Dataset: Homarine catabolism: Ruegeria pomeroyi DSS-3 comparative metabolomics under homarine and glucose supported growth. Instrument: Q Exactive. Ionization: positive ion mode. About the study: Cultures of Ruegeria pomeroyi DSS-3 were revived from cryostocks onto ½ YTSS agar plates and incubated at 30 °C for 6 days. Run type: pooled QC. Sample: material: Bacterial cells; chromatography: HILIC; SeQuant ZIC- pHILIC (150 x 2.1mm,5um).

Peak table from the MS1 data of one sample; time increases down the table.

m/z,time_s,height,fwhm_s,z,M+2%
300.1654,129,6.7e4,7,-,-
124.0760,129,4.5e4,15,-,-
283.1387,129,4.0e4,7,-,-
199.0404,129,3.7e4,4,-,-
107.9672,129,2.7e4,27,-,-
229.1072,129,2.7e4,10,-,-
124.1034,129,2.0e4,16,-,-
184.0970,129,1.8e4,14,-,-
269.0999,129,1.7e4,8,-,-
257.1499,129,1.6e4,58,-,-
396.1865,129,1.6e4,7,-,-
138.0915,130,1.4e5,27,1,-
133.0762,130,4.1e4,13,-,-
152.1071,130,2.9e4,32,-,-
278.2028,130,1.9e4,23,-,-
338.1447,130,1.9e4,4,-,-
112.0761,131,3.7e4,35,-,-
129.1025,131,3.5e4,10,-,-
85.0767,132,1.2e5,4,-,-
213.1174,132,8.1e4,6,-,-
126.0552,132,8.0e4,6,-,-
181.0261,132,4.4e4,5,-,-
227.1754,132,3.7e4,6,-,-
382.1709,132,3.4e4,7,-,-
302.1473,132,3.2e4,13,-,-
299.1628,132,3.2e4,7,-,-
211.1079,132,2.4e4,9,-,-
335.1337,132,2.3e4,4,-,-
306.1812,132,2.2e4,18,-,-
198.0527,132,1.8e4,4,-,-
101.1078,132,1.7e4,33,-,-
147.0553,132,1.6e4,10,-,-
267.1074,132,9.5e4,5,-,-
298.1495,132,8.3e4,5,-,-
312.1653,132,7.0e4,5,-,-
256.1656,132,6.1e4,10,-,-
204.1232,132,6.0e4,6,-,-
277.0950,132,5.8e4,5,-,-
289.0894,132,5.5e4,4,-,-
142.1228,132,4.6e4,13,-,-
155.1067,132,4.1e4,6,-,-
286.1496,132,3.7e4,7,-,-
169.0861,132,3.6e4,7,-,-
342.2025,132,3.5e4,6,-,-
250.1288,132,3.0e4,6,-,-
316.1970,132,2.6e4,5,-,-
315.1582,132,2.5e4,8,-,-
105.0701,132,1.9e4,10,-,-
247.1656,132,1.7e4,19,-,-
132.1021,133,1.3e5,8,-,-
872.3338,133,1.1e5,8,1,-
191.0915,133,1.1e5,4,1,-
99.0446,133,9.6e4,4,-,-
90.0556,133,7.6e4,6,-,-
208.1182,133,6.5e4,4,-,-
156.1021,133,6.4e4,33,-,-
166.0864,133,5.5e4,7,-,-
203.1392,133,5.1e4,4,-,-
228.1231,133,4.6e4,5,-,-
172.0969,133,4.5e4,26,-,-
152.0707,133,4.5e4,6,-,-
185.1175,133,4.2e4,6,-,-
154.0864,133,4.2e4,16,-,-
280.1657,133,4.2e4,7,-,-
217.1073,133,4.1e4,6,-,-
229.0708,133,3.6e4,5,-,-
316.2848,133,3.6e4,11,-,-
328.1621,133,3.5e4,4,-,-
342.1759,133,3.4e4,10,-,-
186.1127,133,3.2e4,7,-,-
279.1340,133,3.1e4,8,-,-
173.0812,133,3.1e4,7,-,-
257.0999,133,3.0e4,4,-,-
184.1334,133,3.0e4,7,-,-
158.0813,133,2.3e4,34,-,-
170.1289,133,2.2e4,32,-,-
150.0915,133,2.2e4,83,-,-
225.1233,133,2.1e4,6,-,-
109.0653,133,2.1e4,10,-,-
146.0813,133,2.0e4,7,-,-
200.1282,133,2.0e4,22,-,-
268.1392,133,2.0e4,5,-,-
231.1233,133,1.6e4,17,-,-
89.0797,133,1.6e4,11,-,-
127.0754,133,1.6e4,14,-,-
60.0582,134,1.0e5,34,-,-
201.2407,134,8.5e4,49,-,-
124.0871,134,6.9e4,8,-,-
264.1080,134,6.3e4,5,-,-
138.0552,134,3.5e4,6,-,-
445.1831,134,3.3e4,6,-,-
315.1909,134,3.3e4,8,-,-
133.0636,134,2.8e4,19,-,-
450.2491,134,2.8e4,11,-,-
330.2641,134,2.8e4,12,-,-
142.0864,134,2.6e4,58,-,-
890.3423,134,2.5e4,9,-,-
131.1181,134,2.3e4,8,-,-
206.1390,134,2.2e4,8,-,-
84.0451,134,2.1e4,17,-,-
